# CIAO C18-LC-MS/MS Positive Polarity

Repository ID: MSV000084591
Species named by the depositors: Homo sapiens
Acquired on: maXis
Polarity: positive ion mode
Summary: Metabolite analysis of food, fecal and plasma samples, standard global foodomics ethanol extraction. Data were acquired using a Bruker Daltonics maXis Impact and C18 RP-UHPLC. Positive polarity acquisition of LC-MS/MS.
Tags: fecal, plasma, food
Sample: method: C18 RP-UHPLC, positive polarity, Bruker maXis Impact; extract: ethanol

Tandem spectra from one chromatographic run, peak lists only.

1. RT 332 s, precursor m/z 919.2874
strong (>30%): 89.0571 133.0828 177.1086
medium (5-30%): 80.0520 87.0412 113.0559 124.0776 131.0666 134.0854 155.0954 168.1008 181.0800 197.0724 209.0711 221.1326 223.0870 253.0956 265.1391 415.1829 443.2141 459.2080 622.0131

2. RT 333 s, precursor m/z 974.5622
strong (>30%): 89.0558 124.0770 133.0810 177.1065
medium (5-30%): 73.0262 87.0416 102.0635 113.0569 117.0881 131.0662 134.0838 144.0724 146.0892 155.0947 166.0843 168.1037 175.0907 188.0994 190.1140 219.1149 221.1329 309.1814

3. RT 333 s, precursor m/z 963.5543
strong (>30%): 89.0564 124.0769 133.0811 177.1073
medium (5-30%): 80.0514 87.0405 102.0642 117.0861 134.0833 137.0518 146.0882 155.0943 166.0854 168.1018 175.0920 179.1001 181.0805 188.0938 199.1221 221.1297 267.1088 622.0133

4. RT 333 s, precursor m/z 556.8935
strong (>30%): 73.0252 80.0516 89.0563 102.0638 124.0764 133.0817 177.1069
medium (5-30%): 87.0409 90.0601 134.0849 137.0558 144.0725 146.0889 155.0933 166.0830 175.0896 221.1314 246.9177 304.0867 370.8978
weak (<5%): 168.1002 393.1982

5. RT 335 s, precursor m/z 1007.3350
strong (>30%): 89.0564 133.0823 177.1078 675.9886
medium (5-30%): 87.0402 102.0649 113.0539 115.0695 123.0762 124.0776 144.0739 146.0896 155.0961 168.1037 169.0802 175.0889 221.1326 255.1140 283.1091 533.2412 622.0170 676.9874

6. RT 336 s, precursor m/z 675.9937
strong (>30%): 675.9938
medium (5-30%): 86.0937 100.1090 398.8299
weak (<5%): 72.0786 73.0857 89.0569 101.1124 102.0647 124.0776 133.0827 177.1074 187.0716 372.8144 399.8333

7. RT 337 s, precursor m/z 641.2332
strong (>30%): 89.0572 102.0647 124.0775 133.0828 177.1081
medium (5-30%): 73.0264 80.0521 87.0418 117.0880 131.0672 134.0860 144.0733 146.0906 155.0959 166.0864 168.1032 221.1348
weak (<5%): 111.0710 113.0570 115.0719 175.0918 188.0995

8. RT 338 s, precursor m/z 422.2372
strong (>30%): 130.0616 168.0984
medium (5-30%): 108.0783 131.0641 180.0985 293.1807
weak (<5%): 121.0970 123.0389 123.0753 126.0866 139.0688 150.0889 169.1042 173.1292 191.0603 193.0779 199.1461 209.0731 221.1122 250.0556 275.1690 295.1376

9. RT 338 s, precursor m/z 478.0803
strong (>30%): 478.0797
medium (5-30%): 86.0922 89.0576 95.0814 97.0634 99.0415 100.1096 115.0724 121.0986 123.0388 125.0577 127.0718 137.0546 137.0926 139.0720 159.0415 180.0960 181.0800 246.9185 266.0485 267.1126 293.1276

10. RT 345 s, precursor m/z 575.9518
strong (>30%): 372.8213 448.1385 449.1416
medium (5-30%): 89.0569 102.0660 123.0397 123.0800 124.0795 133.0860 137.0573 179.0667 181.0822 197.0755 217.9198 271.1145 295.1506 373.8220 450.1470 504.8722 505.3326 573.2261 573.2913

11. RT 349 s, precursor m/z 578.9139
strong (>30%): 265.0481 372.8199 391.9519
medium (5-30%): 147.0421 266.0514 373.8229 390.9445 392.9554 560.9028
weak (<5%): 189.0895 237.0542 518.8572 561.9067

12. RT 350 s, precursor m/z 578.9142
strong (>30%): 265.0481 372.8201 391.9523
medium (5-30%): 147.0428 266.0515 373.8235 390.9446 392.9557 560.9035
weak (<5%): 217.9212 237.0527 518.8567 561.9059

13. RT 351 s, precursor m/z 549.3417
strong (>30%): 180.1004 257.1635
medium (5-30%): 123.0405 134.0948 181.1039 258.1660
weak (<5%): 113.0576 123.0789 126.0911 132.0788 133.0881 137.0578 150.0904 179.0670 197.0766 245.1616 255.1170 299.1741 309.1624 424.2588 547.2760

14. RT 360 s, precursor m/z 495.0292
strong (>30%): 246.9240 304.9291
medium (5-30%): 221.0585 234.0657 235.0726 249.0535 262.0613 263.0672 305.9325 307.0584 308.0664 309.0690 388.9657 477.0182 478.0199
weak (<5%): 171.0794 247.9278 250.0591 264.0737 321.0786 434.9693 492.3680

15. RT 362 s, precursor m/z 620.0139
strong (>30%): 477.9897 540.0055 558.0158 620.0143
medium (5-30%): 201.0897 203.1062 289.9413 331.9522 351.9588 366.2044 393.9691 413.9758 415.9716 455.9873 475.9920 478.9881 541.0057
weak (<5%): 269.9355 329.9587 353.9538 373.9628 457.9825

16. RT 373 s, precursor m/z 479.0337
strong (>30%): 246.9241 290.9499
medium (5-30%): 247.9270 250.0594 291.9544 463.0401
weak (<5%): 97.0645 123.0401 123.0781 149.0951 165.0877 171.0777 235.0916 237.1058 248.0794 267.1191 276.0781 293.0858 293.1371 294.0863 477.2434 477.2784

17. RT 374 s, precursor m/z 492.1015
strong (>30%): 246.9234 421.0287
medium (5-30%): 72.0798 201.0910 247.9279 304.9292 422.0305 492.1021
weak (<5%): 123.0788 159.0424 181.0835 193.0858 202.0919 209.0756 279.1400 423.0355

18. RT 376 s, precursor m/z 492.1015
strong (>30%): 246.9234 421.0283
medium (5-30%): 72.0797 159.0424 201.0901 247.9269 422.0317 492.1013
weak (<5%): 97.0626 123.0786 202.0935 423.0305

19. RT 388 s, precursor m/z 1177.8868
strong (>30%): 357.2781
medium (5-30%): 339.2674 358.2813 375.2885 785.5919 786.5961
weak (<5%): 359.2844 376.2919 393.2990 767.5817 787.5995

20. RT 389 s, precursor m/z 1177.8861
strong (>30%): 357.2778
medium (5-30%): 339.2672 358.2810 375.2884 785.5913 786.5947
weak (<5%): 359.2844 376.2917 767.5803

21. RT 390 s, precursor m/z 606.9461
strong (>30%): 249.0532 372.8205 375.9578
medium (5-30%): 247.0746 250.0573 373.8232 373.9785 376.9620 416.8461 544.9089 588.9354
weak (<5%): 131.0477 171.0790 221.0591 248.0769 293.0804 357.2772 374.9496 384.9715 400.9669 419.9828 589.9391

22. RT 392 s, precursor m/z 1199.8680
strong (>30%): 415.2814
medium (5-30%): 413.2657 416.2842 433.2900 807.5732 808.5783
weak (<5%): 414.2694 417.2907 434.2907 809.5759

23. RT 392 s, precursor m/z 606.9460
strong (>30%): 249.0533 372.8205 375.9577
medium (5-30%): 247.0737 250.0588 293.0802 357.2769 373.8233 373.9774 376.9628 416.8454 544.9106 588.9350
weak (<5%): 123.0785 131.0477 171.0794 221.0592 248.0786 374.9508 384.9716 419.9832 545.9155

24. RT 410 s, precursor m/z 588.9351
strong (>30%): 123.0392 249.0532 372.8203 372.9714 375.9562
medium (5-30%): 97.0635 123.0783 137.0573 171.0797 197.0763 211.0933 221.0585 247.0717 250.0535 255.1225 283.1123 329.1518 373.9748 374.9518 418.9766 544.9056 558.0170

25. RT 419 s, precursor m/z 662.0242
strong (>30%): 86.0950 662.0237
medium (5-30%): 123.0399 137.0538 139.0048 181.0826 195.0989 197.0770 201.0880 209.0760 223.0940 253.1032 255.1199 267.1198 276.0793 283.1137 325.1293 325.1587 329.1558 341.1547 345.1539 644.0181

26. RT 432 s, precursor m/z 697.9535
strong (>30%): 197.0777 372.8202 546.9240 617.9971
medium (5-30%): 123.0390 137.0560 179.1066 181.0822 193.0795 195.0983 201.0891 209.0756 237.1073 253.1028 255.1195 265.1411 307.1531 309.1642 323.1403 547.9260 618.9952 695.3505

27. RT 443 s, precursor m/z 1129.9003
strong (>30%): 359.2931
medium (5-30%): 341.2825 360.2965
weak (<5%): 149.1307 163.1468 169.1207 177.1622 195.1366 209.1520 223.1677 245.2251 249.1835 263.1995 323.2721 342.2859 361.2992

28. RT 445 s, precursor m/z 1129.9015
strong (>30%): 359.2931
medium (5-30%): 341.2828 360.2964
weak (<5%): 149.1309 163.1463 169.1208 177.1621 195.1364 209.1520 223.1678 245.2244 249.1833 263.1988 323.2722 342.2859 361.2994

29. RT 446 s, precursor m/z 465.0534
strong (>30%): 246.9236
medium (5-30%): 149.0945 159.0422 201.0900 247.9264 290.9483 421.0282 465.0548
weak (<5%): 123.0390 123.0785 131.0482 160.0453 202.0922 422.0335

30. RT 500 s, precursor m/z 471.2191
strong (>30%): 251.0458 307.1064 363.1693
medium (5-30%): 95.0838 109.0985 123.0401 123.0777 137.0560 139.0751 147.1138 149.1327 153.0515 177.0868 181.0815 193.0819 197.0757 207.0973 209.0760 255.1189 267.1157 268.1204 325.1626

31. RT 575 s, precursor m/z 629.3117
strong (>30%): 123.0398 137.0548 181.0818 197.0759 209.0774 255.1162 313.1622 325.1575 329.1539 341.1557
medium (5-30%): 123.0779 139.0723 164.0785 193.0823 195.0978 223.0944 237.1052 251.1244 253.1030 327.1424 385.1828 627.3285

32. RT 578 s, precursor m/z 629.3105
strong (>30%): 123.0389 137.0556 181.0814 183.0605 195.0985 197.0759 209.0771 237.1075 255.1181 313.1610 329.1550
medium (5-30%): 193.0803 211.0918 253.1001 253.1405 309.1291 311.1417 323.1440 325.1602 341.1515 353.1572 627.4895

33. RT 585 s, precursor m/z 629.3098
strong (>30%): 123.0396 137.0543 181.0822 195.0971 197.0766 209.0768 237.1071 255.1197 311.1440 313.1595 329.1542 341.1528
medium (5-30%): 123.0781 183.0608 193.0812 223.0910 235.1273 251.1268 309.1291 323.1449 325.1604 627.4917

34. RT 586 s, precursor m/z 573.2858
strong (>30%): 123.0400 123.0787 137.0562 181.0820 183.0590 193.0816 195.0977 197.0749 209.0762 255.1179 267.1176 313.1594 329.1538 571.4670
medium (5-30%): 97.0632 179.1027 223.0923 237.1066 251.1241 283.1182 295.1499 311.1483

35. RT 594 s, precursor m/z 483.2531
strong (>30%): 123.0392 123.0787 123.1137 124.0834 137.0949 151.1460 177.0882 179.1013 181.0819 193.0791 195.0980 197.0761 209.0770 221.1149 223.0926 235.1292 237.1061 255.1188 293.1317 293.1682 295.1488 483.2523

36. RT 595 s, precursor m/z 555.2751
strong (>30%): 97.0629 109.0992 123.0406 123.0793 137.0555 137.0935 177.0874 179.1014 181.0818 195.0961 197.0758 209.0745 235.1262 237.1083 251.1249 255.1188 295.1157 295.1517 309.1638 311.1440 329.1562 555.2829

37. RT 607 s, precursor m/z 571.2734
strong (>30%): 97.0644 113.0588 123.0401 123.0787 137.0559 181.0824 183.0604 193.0812 195.0981 197.0772 209.0765 211.0953 237.1091 255.1194 267.1195 311.1458 313.1616 325.1601 327.1400 329.1559
medium (5-30%): 253.1022 295.1483

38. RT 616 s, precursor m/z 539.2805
strong (>30%): 97.0629 109.0989 121.0987 123.0408 123.0788 181.0818 195.0971 235.1278 237.1075 282.2772 295.1453
medium (5-30%): 95.0836 137.0554 165.0889 209.0769 255.1214 267.1208 277.1386 283.2790 293.1334 295.1156 299.3031

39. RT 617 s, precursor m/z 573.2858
strong (>30%): 123.0392 123.0788 123.1145 137.0553 181.0824 195.0983 197.0774 209.0772 223.0934 237.1069 255.1172 311.1439 313.1620 329.1540 571.4648 573.2794
medium (5-30%): 97.0630 99.0422 111.0780 253.1031 269.1387 271.1116

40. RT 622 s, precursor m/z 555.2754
strong (>30%): 97.0642 111.0787 121.0590 123.0381 123.0781 137.0552 181.0825 193.0824 195.0983 197.0768 209.0783 223.0920 237.1091 251.1227 253.1040 255.1181 295.1142 295.1514 309.1320 311.1444 313.1600 555.2780

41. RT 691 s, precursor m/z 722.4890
strong (>30%): 495.2655 551.3273 552.3295 607.3895 608.3935 663.4518
medium (5-30%): 439.2014 440.2061 496.2672 553.3312 609.3937 664.4554 665.4583 685.4326
weak (<5%): 123.0409 123.0795 124.0853 255.1167 329.1552 383.1418 497.2713 686.4442

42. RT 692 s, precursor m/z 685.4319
strong (>30%): 685.4341
medium (5-30%): 123.0401 329.1568
weak (<5%): 111.0788 113.0599 137.0539 137.0948 179.1028 181.0808 183.0606 195.1009 197.0761 209.0755 223.0913 237.1092 255.1184 295.1485 325.1581 381.1875 385.1787 387.1968 683.3418

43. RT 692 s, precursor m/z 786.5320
strong (>30%): 124.0852 495.2650 551.3256 607.3885 663.4543
medium (5-30%): 125.0879 439.2015 496.2705 552.3279 608.3913 664.4554
weak (<5%): 111.0801 122.0960 123.0391 123.0789 181.0831 197.0766 209.0790 255.1175 387.1978 609.3941 665.4591

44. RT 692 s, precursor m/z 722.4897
strong (>30%): 495.2647 551.3276 607.3895 608.3930 663.4523
medium (5-30%): 439.2035 496.2689 497.2705 552.3306 553.3339 609.3972 664.4547 665.4573 685.4328
weak (<5%): 123.0784 329.1545 383.1416 440.2057 686.4380

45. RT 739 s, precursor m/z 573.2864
strong (>30%): 123.0394 137.0568 181.0810 197.0772 255.1176 329.1545
medium (5-30%): 179.0660 179.1031 183.0611 195.0972 209.0782 237.1084 251.1263 253.1364 267.1183 269.1324 283.1127 311.1443 313.1591 330.1568 571.2994 573.2791

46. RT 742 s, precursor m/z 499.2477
strong (>30%): 123.0391 137.0544 181.0823 195.0968 197.0764 235.1279 237.1084 255.1187
medium (5-30%): 177.0880 179.1028 183.0601 193.0814 209.0759 221.1108 223.0927 235.0897 251.1250 253.1030 295.1494 309.1655 497.2331 497.2714

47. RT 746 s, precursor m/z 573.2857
strong (>30%): 123.0395 137.0558 179.1029 181.0807 183.0601 195.0979 197.0768 209.0756 237.1094 255.1177 313.1597 329.1559 571.4976
medium (5-30%): 139.0700 193.0815 211.0906 223.0946 253.1039 269.1336 283.1154 295.1481 573.2932

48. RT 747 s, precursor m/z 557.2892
strong (>30%): 123.0403 137.0551 181.0825 195.0962 197.0746 209.0751 223.0929 237.1080 251.1259 255.1188 295.1497 329.1546 557.2882
medium (5-30%): 177.0875 193.0811 235.1290 253.1026 253.1408 267.1183 283.1116 311.1440 313.1596

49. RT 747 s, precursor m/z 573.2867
strong (>30%): 123.0396 137.0553 181.0817 193.0826 195.0967 197.0771 209.0756 211.0938 223.0919 237.1063 253.1384 255.1191 269.1333 295.1498 311.1435 313.1630 329.1557 571.3030 573.2850
medium (5-30%): 179.0645 183.0606 309.1660

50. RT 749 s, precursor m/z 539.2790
strong (>30%): 123.0398 181.0812 193.0815 195.0977 237.1081 251.1227 255.1180 282.2753 295.1476
medium (5-30%): 137.0558 209.0765 221.1108 223.0909 235.1271 253.1397 267.1160 293.1334 295.1170 297.1260 309.1284 537.2651 539.2845

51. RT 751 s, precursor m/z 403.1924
strong (>30%): 123.0397 137.0562 183.0594 197.0784 255.1195
medium (5-30%): 123.0797 138.0625 139.0710 177.0890 179.0694 181.0813 195.0983 207.0963 211.0932 221.1126 237.1080 256.1236 293.1672 329.1591 347.1796 401.2099 401.2996

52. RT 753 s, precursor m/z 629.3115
strong (>30%): 123.0402 181.0824 197.0775 237.1078 255.1179 313.1589 329.1540
medium (5-30%): 137.0546 183.0613 193.0799 195.0958 209.0768 223.0930 253.1000 281.1334 295.1498 307.1479 311.1454 323.1447 325.1616 341.1538 369.1861

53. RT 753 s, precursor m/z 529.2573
strong (>30%): 123.0398 181.0811 193.0833 195.0970 197.0768 209.0773 255.1191 267.1185 529.2589
medium (5-30%): 137.0556 179.0636 207.0990 211.0928 223.0925 235.1279 237.1086 253.1022 271.1164 283.1137 329.1559 341.1541 527.2479

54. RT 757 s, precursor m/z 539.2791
strong (>30%): 123.0395 137.0558 177.0882 181.0818 193.0816 195.0975 197.0751 209.0773 221.1105 235.1306 237.1059 251.1240 293.1349 295.1113 295.1486 537.2565 539.2811
medium (5-30%): 179.1021 207.0997 249.1067 253.1396 279.1171

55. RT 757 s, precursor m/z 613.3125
strong (>30%): 123.0406 137.0548 181.0827 183.0607 193.0815 197.0773 209.0771 237.1066 255.1183 313.1610 329.1555 341.1580 369.1873
medium (5-30%): 195.0964 251.1229 253.1036 267.1187 309.1306 311.1420 325.1618 611.2990 613.3121

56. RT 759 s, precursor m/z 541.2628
strong (>30%): 123.0401 137.0556 181.0815 195.0985 197.0762 209.0766 223.0938 237.1089 267.1189 311.1445
medium (5-30%): 163.0714 177.0871 179.0662 193.0808 221.1130 235.1296 251.1243 255.1185 293.1324 295.1163 295.1498 539.2818

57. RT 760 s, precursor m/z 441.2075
strong (>30%): 121.0602 123.0394 137.0556 177.0869 179.0644 181.0817 183.0595 193.0816 195.0963 197.0772 209.0780 235.1297 237.1086 237.1460 251.1230 255.1178 439.2277
medium (5-30%): 165.0490 179.1033 267.1173 295.1483 311.1457

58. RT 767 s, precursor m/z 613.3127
strong (>30%): 123.0399 181.0825 209.0775 237.1079 255.1177 311.1433 313.1604 323.1457 329.1548 341.1547
medium (5-30%): 137.0552 193.0827 195.0977 197.0762 221.1113 223.0929 253.1039 295.1504 307.1489 309.1682 369.1859 613.3198

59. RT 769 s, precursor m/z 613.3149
strong (>30%): 123.0398 137.0551 181.0825 183.0616 193.0815 195.0965 197.0769 209.0770 223.0913 237.1098 255.1196 295.1494 311.1454 313.1594 329.1555 341.1577
medium (5-30%): 253.1038 267.1194 309.1299 309.1653 369.1855 611.3074

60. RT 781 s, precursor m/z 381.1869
strong (>30%): 123.0402 193.0815 209.0771 223.0926 379.1736 381.1891
medium (5-30%): 121.0632 125.0193 137.0551 177.0887 179.1022 181.0813 183.0602 195.0974 205.0836 211.0906 235.1279 251.0878 293.1700 321.1304 323.1426 379.1982

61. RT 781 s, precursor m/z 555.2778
strong (>30%): 123.0402 137.0556 181.0812 195.0983 197.0774 209.0779 223.0922 237.1080 251.1244 255.1181 267.1185 295.1517
medium (5-30%): 179.0669 183.0613 221.1141 277.1376 295.1165 311.1478 313.1626 329.1580 553.2900 555.2772

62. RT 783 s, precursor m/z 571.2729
strong (>30%): 123.0401 137.0556 181.0822 183.0610 193.0821 195.0974 197.0771 209.0776 211.0914 223.0942 237.1085 251.1247 253.1029 255.1205 311.1454 313.1606 325.1596 329.1567
medium (5-30%): 179.0672 267.1190 295.1523 297.1289

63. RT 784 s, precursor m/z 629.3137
strong (>30%): 123.0399 137.0555 181.0818 195.0989 197.0760 209.0770 255.1168 311.1428 313.1624 323.1464 329.1561 341.1565 369.1874
medium (5-30%): 183.0624 211.0933 237.1083 253.1055 295.1518 325.1591 327.1412 343.1719 627.3304

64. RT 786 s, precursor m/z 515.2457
strong (>30%): 123.0406 137.0553 179.0668 181.0820 183.0620 195.0979 197.0769 209.0766 237.1089 255.1184 267.1197 325.1610
medium (5-30%): 179.1032 193.0804 223.0941 239.0884 251.1244 253.1040 253.1398 271.1139 295.1500 513.2628

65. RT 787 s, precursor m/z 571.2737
strong (>30%): 123.0398 137.0563 181.0832 183.0610 195.0975 197.0769 209.0779 211.0926 223.0949 237.1091 253.1040 255.1176 267.1207 295.1508 297.1292 309.1269 311.1464 313.1612 323.1432 325.1601 329.1559 569.2968
